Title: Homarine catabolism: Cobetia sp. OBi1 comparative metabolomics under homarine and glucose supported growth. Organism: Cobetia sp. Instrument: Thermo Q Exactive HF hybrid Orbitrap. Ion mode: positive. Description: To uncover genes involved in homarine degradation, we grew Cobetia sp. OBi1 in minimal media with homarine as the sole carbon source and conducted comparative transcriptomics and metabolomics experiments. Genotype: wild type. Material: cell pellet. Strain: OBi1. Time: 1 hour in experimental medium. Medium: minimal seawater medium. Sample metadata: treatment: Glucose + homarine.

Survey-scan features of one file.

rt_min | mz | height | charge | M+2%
3.54 | 123.080 | 1.7e4 | - | -
3.54 | 219.899 | 9.4e3 | - | -
3.54 | 243.055 | 8.8e3 | - | -
3.54 | 181.015 | 8.4e3 | - | -
3.54 | 346.223 | 8.3e3 | - | -
3.56 | 152.071 | 7.6e4 | - | -
3.56 | 134.060 | 2.1e4 | - | -
3.56 | 140.986 | 7.9e3 | - | -
3.57 | 173.100 | 5.9e4 | - | -
3.57 | 273.095 | 2.9e4 | - | -
3.57 | 196.108 | 1.5e4 | - | -
3.57 | 279.019 | 1.3e4 | - | -
3.57 | 144.928 | 1.1e4 | - | -
3.57 | 306.182 | 8.9e3 | - | -
3.59 | 174.107 | 2.1e4 | - | -
3.59 | 137.059 | 9.8e3 | - | -
3.59 | 158.081 | 9.3e3 | - | -
3.59 | 155.090 | 8.1e3 | - | -
3.61 | 547.148 | 1.0e4 | - | -
3.61 | 400.245 | 9.9e3 | - | -
3.61 | 408.369 | 8.1e3 | - | -
3.61 | 139.087 | 8.0e3 | - | -
3.61 | 139.988 | 8.0e3 | - | -
3.62 | 244.191 | 9.5e3 | - | -
3.62 | 293.135 | 8.3e3 | - | -
3.64 | 123.081 | 2.1e4 | - | -
3.64 | 218.154 | 8.5e3 | - | -
3.64 | 302.196 | 7.9e3 | - | -
3.66 | 468.390 | 8.4e3 | - | -
3.67 | 278.113 | 2.7e4 | - | -
3.67 | 189.124 | 8.7e3 | - | -
3.69 | 299.094 | 1.4e4 | - | -
3.69 | 536.166 | 1.1e4 | - | -
3.71 | 253.106 | 1.2e4 | - | -
3.74 | 298.090 | 1.1e5 | - | -
3.74 | 126.055 | 1.9e4 | - | -
3.74 | 314.064 | 1.5e4 | - | -
3.74 | 424.364 | 8.1e3 | - | -
3.76 | 186.076 | 1.0e5 | - | -
3.76 | 144.066 | 6.1e4 | - | -
3.76 | 363.177 | 2.8e4 | - | -
3.76 | 335.165 | 2.2e4 | - | -
3.76 | 151.116 | 1.5e4 | - | -
3.76 | 171.186 | 8.9e3 | - | -
3.78 | 379.172 | 2.7e4 | - | -
3.78 | 320.072 | 9.6e3 | - | -
3.79 | 236.917 | 1.4e4 | - | -
3.79 | 456.884 | 8.7e3 | - | -
3.81 | 139.058 | 1.7e4 | - | -
3.81 | 469.939 | 1.3e4 | - | -
3.81 | 187.080 | 1.0e4 | - | -
3.81 | 520.356 | 9.8e3 | - | -
3.81 | 183.169 | 8.7e3 | - | -
3.81 | 134.081 | 8.6e3 | - | -
3.83 | 349.197 | 2.8e4 | - | -
3.83 | 302.306 | 2.4e4 | - | -
3.83 | 258.280 | 1.7e4 | - | -
3.83 | 337.161 | 1.4e4 | - | -
3.83 | 152.949 | 7.9e3 | - | -
3.83 | 234.186 | 7.9e3 | - | -
3.84 | 191.049 | 9.6e4 | 1 | -
3.84 | 338.342 | 6.0e4 | - | -
3.84 | 315.301 | 2.8e4 | - | -
3.84 | 244.264 | 2.6e4 | - | -
3.84 | 482.406 | 1.2e4 | - | -
3.84 | 150.027 | 1.2e4 | - | -
3.84 | 384.359 | 1.1e4 | - | -
3.84 | 78.956 | 9.5e3 | - | -
3.84 | 337.047 | 8.5e3 | - | -
3.86 | 164.101 | 4.7e4 | - | -
3.86 | 121.101 | 8.3e3 | - | -
3.88 | 216.171 | 2.1e4 | - | -
3.88 | 180.121 | 1.3e4 | - | -
3.90 | 258.170 | 9.9e3 | - | -
3.93 | 88.022 | 1.2e4 | - | -
3.95 | 237.946 | 8.9e3 | - | -
3.96 | 115.076 | 8.5e3 | - | -
3.98 | 371.327 | 8.9e3 | - | -
4.00 | 113.060 | 9.3e3 | - | -
4.00 | 132.965 | 8.0e3 | - | -
4.01 | 423.183 | 1.1e4 | - | -
4.01 | 226.211 | 1.0e4 | - | -
4.01 | 256.264 | 9.1e3 | - | -
4.01 | 312.911 | 9.0e3 | - | -
4.01 | 90.111 | 7.9e3 | - | -
4.03 | 150.078 | 1.2e4 | - | -
4.03 | 384.404 | 1.2e4 | - | -
4.03 | 258.243 | 7.9e3 | - | -
4.05 | 288.944 | 1.5e4 | - | -
4.05 | 357.099 | 1.3e4 | - | -
4.05 | 243.055 | 8.7e3 | - | -
4.07 | 188.128 | 9.4e3 | - | -
4.07 | 216.067 | 8.5e3 | - | -
4.07 | 359.054 | 8.3e3 | - | -
4.07 | 178.986 | 8.1e3 | - | -
4.08 | 117.111 | 9.5e3 | - | -
4.08 | 130.050 | 9.5e3 | - | -
4.08 | 208.181 | 9.0e3 | - | -
4.08 | 95.050 | 7.9e3 | - | -
4.10 | 112.062 | 1.1e5 | - | -
4.10 | 96.056 | 4.7e4 | - | -
4.10 | 120.056 | 2.8e4 | - | -
4.12 | 570.458 | 1.0e4 | - | -
4.13 | 405.136 | 1.8e4 | - | -
4.13 | 310.926 | 8.9e3 | - | -
4.13 | 377.005 | 7.9e3 | - | -
4.17 | 122.072 | 3.5e4 | - | -
4.17 | 125.082 | 3.2e4 | - | -
4.17 | 202.217 | 1.7e4 | - | -
4.17 | 136.087 | 1.3e4 | - | -
4.17 | 142.098 | 1.1e4 | - | -
4.17 | 139.988 | 9.6e3 | - | -
4.17 | 339.088 | 9.3e3 | - | -
4.17 | 226.083 | 9.0e3 | - | -
4.17 | 350.327 | 8.3e3 | - | -
4.18 | 182.093 | 1.9e4 | - | -
4.18 | 119.084 | 8.1e3 | - | -
4.22 | 82.066 | 1.3e4 | - | -
4.22 | 721.507 | 9.3e3 | - | -
4.22 | 233.113 | 8.1e3 | - | -
4.25 | 153.102 | 1.0e4 | - | -
4.25 | 663.454 | 9.0e3 | - | -
4.27 | 245.026 | 3.3e4 | - | -
4.27 | 461.273 | 1.0e4 | - | -
4.27 | 139.087 | 8.5e3 | - | -
4.28 | 244.191 | 1.1e4 | - | -
4.28 | 520.355 | 1.1e4 | - | -
4.28 | 182.118 | 9.1e3 | - | -
4.28 | 224.100 | 8.8e3 | - | -
4.28 | 364.234 | 8.5e3 | - | -
4.28 | 399.395 | 7.9e3 | - | -
4.30 | 219.036 | 3.1e4 | - | -
4.30 | 228.135 | 1.4e4 | - | -
4.30 | 136.022 | 1.1e4 | - | -
4.30 | 232.031 | 9.9e3 | - | -
4.32 | 384.157 | 3.1e4 | - | -
4.32 | 165.114 | 1.2e4 | - | -
4.32 | 336.327 | 1.1e4 | - | -
4.32 | 208.181 | 9.4e3 | - | -
4.32 | 134.097 | 8.9e3 | - | -
4.32 | 188.128 | 8.6e3 | - | -
4.32 | 330.265 | 8.1e3 | - | -
4.32 | 122.060 | 8.0e3 | - | -
4.33 | 198.149 | 1.3e4 | - | -
4.33 | 95.050 | 1.0e4 | - | -
4.35 | 123.081 | 1.9e4 | - | -
4.35 | 312.230 | 1.2e4 | - | -
4.35 | 112.112 | 1.2e4 | - | -
4.35 | 536.165 | 9.9e3 | - | -
4.35 | 290.196 | 8.6e3 | - | -
4.35 | 172.153 | 8.4e3 | - | -
4.35 | 297.193 | 7.9e3 | - | -
4.37 | 195.960 | 1.9e4 | - | -
4.37 | 452.395 | 1.2e4 | - | -
4.37 | 226.180 | 1.2e4 | - | -
4.37 | 90.056 | 1.0e4 | - | -
4.37 | 239.149 | 9.9e3 | - | -
4.37 | 182.191 | 9.2e3 | - | -
4.38 | 243.207 | 1.3e4 | - | -
4.40 | 94.053 | 1.6e4 | - | -
4.40 | 154.123 | 1.1e4 | - | -
4.40 | 108.058 | 1.0e4 | - | -
4.40 | 124.112 | 9.2e3 | - | -
4.42 | 101.080 | 1.3e4 | - | -
4.42 | 86.084 | 1.1e4 | - | -
4.42 | 185.184 | 8.2e3 | - | -
4.43 | 172.884 | 5.5e4 | - | -
4.43 | 377.146 | 3.0e4 | - | -
4.43 | 428.276 | 1.6e4 | - | -
4.43 | 526.432 | 1.0e4 | - | -
4.43 | 183.169 | 9.8e3 | - | -
4.43 | 424.364 | 9.2e3 | - | -
4.43 | 129.139 | 8.6e3 | - | -
4.43 | 136.102 | 8.0e3 | - | -
4.45 | 213.910 | 3.3e4 | - | -
4.45 | 120.102 | 1.5e4 | - | -
4.45 | 304.175 | 1.0e4 | - | -
4.47 | 254.937 | 1.2e4 | - | -
4.47 | 258.243 | 1.0e4 | - | -
4.47 | 260.151 | 9.5e3 | - | -
4.47 | 178.058 | 8.4e3 | - | -
4.48 | 290.086 | 3.0e4 | - | -
4.48 | 217.119 | 1.9e4 | - | -
4.48 | 318.301 | 1.4e4 | - | -
4.50 | 136.087 | 1.9e4 | - | -
4.50 | 523.070 | 1.4e4 | - | -
4.50 | 318.191 | 1.2e4 | - | -
4.50 | 218.154 | 1.0e4 | - | -
4.51 | 421.335 | 1.1e4 | - | -
4.51 | 181.170 | 9.8e3 | - | -
4.53 | 188.858 | 1.8e4 | - | -
4.53 | 127.123 | 1.3e4 | - | -
4.53 | 383.972 | 1.1e4 | - | -
4.55 | 170.060 | 3.8e4 | - | -
4.55 | 241.155 | 3.2e4 | - | -
4.55 | 142.050 | 2.8e4 | - | -
4.55 | 266.967 | 2.2e4 | - | -
4.55 | 269.248 | 2.1e4 | - | -
4.55 | 271.112 | 1.8e4 | - | -
4.55 | 372.078 | 1.4e4 | - | -
4.55 | 388.212 | 1.4e4 | - | -
4.55 | 448.364 | 1.2e4 | - | -
4.55 | 721.508 | 1.1e4 | - | -
4.55 | 82.865 | 1.0e4 | - | -
4.55 | 272.295 | 1.0e4 | - | -
4.57 | 105.043 | 9.0e4 | - | -
4.57 | 225.208 | 7.1e4 | - | -
4.57 | 162.076 | 5.8e4 | - | -
4.57 | 576.138 | 2.7e4 | - | -
4.57 | 472.038 | 1.8e4 | - | -
4.57 | 382.150 | 1.5e4 | - | -
4.57 | 442.869 | 1.4e4 | - | -
4.57 | 226.180 | 1.2e4 | - | -
4.57 | 444.867 | 1.1e4 | - | -
4.57 | 164.050 | 1.0e4 | - | -
4.57 | 192.069 | 1.0e4 | - | -
4.57 | 346.223 | 8.8e3 | - | -
4.57 | 94.046 | 8.7e3 | - | -
4.58 | 568.128 | 1.8e4 | - | -
4.58 | 394.353 | 1.3e4 | - | -
4.58 | 178.986 | 1.1e4 | - | -
4.58 | 128.107 | 1.1e4 | - | -
4.58 | 180.102 | 9.5e3 | - | -
4.60 | 136.102 | 1.2e4 | - | -
4.60 | 234.919 | 1.1e4 | - | -
4.60 | 85.040 | 1.1e4 | - | -
4.60 | 245.096 | 1.1e4 | - | -
4.61 | 141.114 | 1.1e5 | 1 | -
4.61 | 272.093 | 8.4e4 | - | -
4.61 | 346.082 | 1.5e4 | - | -
4.61 | 208.170 | 1.4e4 | - | -
4.61 | 180.096 | 1.3e4 | - | -
4.61 | 67.030 | 9.1e3 | - | -
4.61 | 134.097 | 8.3e3 | - | -
4.63 | 519.088 | 1.7e4 | - | -
4.63 | 148.112 | 1.2e4 | - | -
4.65 | 140.050 | 1.4e4 | - | -
4.65 | 221.122 | 1.3e4 | - | -
4.65 | 272.259 | 1.3e4 | - | -
4.65 | 475.298 | 1.2e4 | - | -
4.65 | 251.985 | 1.2e4 | - | -
4.65 | 362.218 | 1.0e4 | - | -
4.66 | 181.102 | 6.9e4 | - | -
4.66 | 94.041 | 1.5e4 | - | -
4.66 | 377.005 | 1.3e4 | - | -
4.66 | 126.055 | 1.1e4 | - | -
4.68 | 518.086 | 8.3e4 | - | -
4.68 | 450.056 | 2.0e4 | - | -
4.68 | 293.018 | 1.1e4 | - | -
4.68 | 291.272 | 1.0e4 | - | -
4.68 | 100.051 | 9.1e3 | - | -
4.68 | 550.015 | 9.0e3 | - | -
4.68 | 653.140 | 8.5e3 | - | -
4.70 | 119.036 | 6.5e4 | - | -
4.70 | 60.058 | 2.9e4 | - | -
4.70 | 177.089 | 1.7e4 | - | -
4.70 | 484.177 | 1.5e4 | - | -
4.70 | 265.104 | 1.4e4 | - | -
4.70 | 63.064 | 1.3e4 | - | -
4.70 | 234.186 | 9.4e3 | - | -
4.70 | 99.100 | 8.8e3 | - | -
4.70 | 183.102 | 8.1e3 | - | -
4.71 | 135.097 | 7.2e4 | - | -
4.71 | 160.062 | 4.4e4 | - | -
4.71 | 190.050 | 3.4e4 | - | -
4.71 | 226.160 | 2.3e4 | - | -
4.71 | 109.051 | 2.2e4 | - | -
4.71 | 134.090 | 2.1e4 | - | -
4.71 | 250.942 | 1.7e4 | - | -
4.71 | 242.100 | 1.4e4 | - | -
4.71 | 151.092 | 1.2e4 | - | -
4.71 | 278.212 | 1.1e4 | - | -
4.71 | 128.144 | 9.1e3 | - | -
4.71 | 119.084 | 8.9e3 | - | -
4.71 | 211.108 | 8.8e3 | - | -
4.73 | 246.243 | 3.6e4 | - | -
4.73 | 564.146 | 2.2e4 | - | -
4.73 | 370.963 | 1.7e4 | - | -
4.73 | 785.181 | 1.6e4 | - | -
4.73 | 154.123 | 1.2e4 | - | -
4.73 | 86.085 | 1.1e4 | - | -
4.73 | 133.084 | 8.3e3 | - | -
4.74 | 479.193 | 9.5e4 | 1 | -
4.74 | 84.056 | 3.0e4 | - | -
4.74 | 136.103 | 1.5e4 | - | -
4.74 | 171.186 | 1.3e4 | - | -
4.74 | 239.150 | 1.2e4 | - | -
4.74 | 126.128 | 1.2e4 | - | -
4.74 | 117.103 | 9.7e3 | - | -
4.76 | 313.144 | 2.5e4 | - | -
4.76 | 329.280 | 2.3e4 | - | -
4.76 | 540.067 | 2.0e4 | - | -
4.76 | 123.081 | 1.6e4 | - | -
4.76 | 251.223 | 1.4e4 | - | -
4.76 | 388.212 | 1.3e4 | - | -
4.76 | 456.027 | 1.2e4 | - | -
4.76 | 473.265 | 1.1e4 | - | -
4.76 | 316.285 | 9.8e3 | - | -
4.76 | 95.050 | 9.4e3 | - | -
4.78 | 107.967 | 2.2e4 | - | -
4.78 | 225.066 | 1.5e4 | - | -
4.78 | 105.070 | 1.2e4 | - | -
4.78 | 107.071 | 1.2e4 | - | -
4.78 | 135.651 | 9.2e3 | - | -
4.78 | 181.015 | 8.7e3 | - | -
4.78 | 302.196 | 8.5e3 | - | -
4.78 | 136.475 | 8.2e3 | - | -
4.78 | 137.046 | 7.9e3 | - | -
4.79 | 223.977 | 3.5e4 | - | -
4.79 | 448.364 | 1.1e4 | - | -
4.79 | 721.508 | 9.4e3 | - | -
4.81 | 182.109 | 1.2e4 | - | -
4.81 | 120.066 | 1.0e4 | - | -
4.81 | 316.322 | 1.0e4 | - | -
4.81 | 170.129 | 9.2e3 | - | -
4.81 | 67.030 | 8.5e3 | - | -
4.81 | 83.258 | 8.2e3 | - | -
4.83 | 182.165 | 7.4e4 | - | -
4.83 | 139.095 | 1.2e4 | - | -
4.83 | 423.184 | 1.1e4 | - | -
4.83 | 126.055 | 1.1e4 | - | -
4.83 | 141.066 | 9.3e3 | - | -
4.84 | 140.011 | 1.7e4 | - | -
4.84 | 239.011 | 1.3e4 | - | -
4.84 | 188.128 | 1.1e4 | - | -
4.84 | 444.867 | 1.0e4 | - | -
4.84 | 443.032 | 9.7e3 | - | -
4.84 | 132.965 | 9.0e3 | - | -
4.86 | 226.211 | 1.2e4 | - | -
4.86 | 183.149 | 1.1e4 | - | -
4.88 | 107.050 | 3.0e4 | - | -
4.88 | 150.113 | 9.1e3 | - | -
4.89 | 239.150 | 1.2e4 | - | -
4.89 | 347.150 | 1.0e4 | - | -
4.89 | 447.347 | 1.0e4 | - | -
4.89 | 182.118 | 1.0e4 | - | -
4.89 | 126.092 | 9.0e3 | - | -
4.89 | 526.432 | 8.6e3 | - | -
4.89 | 377.005 | 8.0e3 | - | -
4.91 | 386.043 | 6.1e4 | - | -
4.91 | 431.101 | 5.9e4 | - | -
4.91 | 101.080 | 1.4e4 | - | -
4.91 | 156.138 | 1.2e4 | - | -
4.91 | 195.088 | 1.1e4 | - | -
4.91 | 206.040 | 1.0e4 | - | -
4.91 | 181.015 | 1.0e4 | - | -
4.91 | 126.128 | 8.8e3 | - | -
4.91 | 121.101 | 8.1e3 | - | -
4.93 | 91.055 | 4.8e4 | - | -
4.93 | 190.087 | 1.7e4 | - | -
4.93 | 189.020 | 1.5e4 | - | -
4.93 | 444.096 | 1.4e4 | - | -
4.93 | 108.058 | 1.1e4 | - | -
4.93 | 164.137 | 9.8e3 | - | -
4.93 | 226.024 | 8.6e3 | - | -
4.93 | 115.076 | 8.3e3 | - | -
4.94 | 144.081 | 8.3e4 | 1 | -
4.94 | 210.050 | 4.6e4 | - | -
4.94 | 131.050 | 2.9e4 | - | -
4.94 | 339.921 | 1.5e4 | - | -
4.94 | 188.958 | 1.0e4 | - | -
4.96 | 123.081 | 2.0e4 | - | -
4.96 | 167.083 | 1.7e4 | - | -
4.96 | 157.061 | 8.1e3 | - | -
4.98 | 257.114 | 7.1e4 | 1 | -
4.98 | 139.098 | 7.1e4 | - | -
4.98 | 416.067 | 3.8e4 | - | -
4.98 | 149.060 | 2.7e4 | - | -
4.98 | 244.064 | 1.9e4 | - | -
4.98 | 384.404 | 1.2e4 | - | -
4.98 | 236.917 | 9.8e3 | - | -
4.98 | 85.068 | 8.4e3 | - | -
4.99 | 168.094 | 1.2e4 | - | -
4.99 | 218.154 | 9.8e3 | - | -
5.01 | 128.071 | 2.4e4 | - | -
5.01 | 128.954 | 2.3e4 | - | -
5.01 | 339.346 | 1.5e4 | - | -
5.01 | 186.186 | 1.5e4 | - | -
5.03 | 102.047 | 1.0e4 | - | -
5.03 | 468.390 | 8.4e3 | - | -
5.04 | 140.058 | 4.5e4 | - | -
5.04 | 429.016 | 1.0e4 | - | -
5.04 | 469.939 | 8.2e3 | - | -
5.04 | 179.064 | 8.2e3 | - | -
5.06 | 318.028 | 1.6e4 | - | -
5.06 | 114.067 | 1.1e4 | - | -
5.06 | 461.125 | 1.1e4 | - | -
5.08 | 123.081 | 1.9e4 | - | -
5.08 | 105.954 | 1.5e4 | - | -
5.09 | 128.131 | 7.5e4 | - | -
5.09 | 312.041 | 2.7e4 | - | -
5.09 | 129.066 | 2.7e4 | - | -
5.09 | 161.092 | 2.5e4 | - | -
5.09 | 368.098 | 2.3e4 | - | -
5.09 | 130.967 | 1.9e4 | - | -
5.09 | 396.395 | 1.8e4 | - | -
5.09 | 423.183 | 1.6e4 | - | -
5.09 | 112.113 | 1.5e4 | - | -
5.11 | 112.062 | 9.3e4 | - | -
5.11 | 290.269 | 6.0e4 | - | -
